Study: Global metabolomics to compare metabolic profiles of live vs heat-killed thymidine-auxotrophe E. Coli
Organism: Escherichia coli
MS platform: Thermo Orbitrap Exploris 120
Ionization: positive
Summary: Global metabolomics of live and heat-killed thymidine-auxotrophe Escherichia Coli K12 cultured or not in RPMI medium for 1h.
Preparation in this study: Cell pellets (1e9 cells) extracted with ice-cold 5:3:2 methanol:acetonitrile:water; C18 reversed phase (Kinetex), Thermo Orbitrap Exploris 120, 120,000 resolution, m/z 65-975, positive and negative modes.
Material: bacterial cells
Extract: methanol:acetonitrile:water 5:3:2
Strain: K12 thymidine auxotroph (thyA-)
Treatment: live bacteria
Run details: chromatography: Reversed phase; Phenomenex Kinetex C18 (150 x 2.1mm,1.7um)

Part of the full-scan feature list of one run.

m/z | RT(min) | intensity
119.536 | 0.04 | 2.0e5
68.993 | 0.05 | 1.6e5
167.999 | 0.07 | 8.4e4
118.528 | 0.08 | 2.6e5
186.956 | 0.08 | 2.3e5
112.018 | 0.09 | 4.4e5
70.013 | 0.09 | 2.9e5
112.520 | 0.09 | 4.4e4
101.012 | 0.09 | 4.2e4
119.030 | 0.09 | 4.1e4
88.509 | 0.09 | 2.6e5
119.536 | 0.09 | 2.2e5
113.964 | 0.10 | 7.7e5
181.996 | 0.10 | 8.2e4
70.013 | 0.12 | 2.7e5
68.994 | 0.12 | 1.6e5
89.008 | 0.12 | 1.1e5
90.507 | 0.12 | 3.9e5
101.012 | 0.13 | 4.4e4
98.014 | 0.13 | 1.7e5
181.996 | 0.13 | 7.3e4
118.528 | 0.14 | 2.5e5
112.520 | 0.14 | 4.4e4
70.013 | 0.15 | 2.7e5
78.999 | 0.15 | 5.7e4
118.528 | 0.16 | 2.4e5
181.996 | 0.16 | 7.3e4
185.985 | 0.16 | 3.1e4
81.521 | 0.16 | 7.4e5
90.507 | 0.16 | 4.5e5
112.520 | 0.16 | 5.5e4
88.004 | 0.17 | 3.5e4
119.536 | 0.18 | 2.1e5
68.993 | 0.18 | 1.8e5
184.986 | 0.18 | 3.1e5
77.999 | 0.18 | 2.8e5
149.956 | 0.18 | 7.7e4
100.042 | 0.18 | 3.5e4
101.012 | 0.19 | 4.9e4
88.509 | 0.19 | 2.2e5
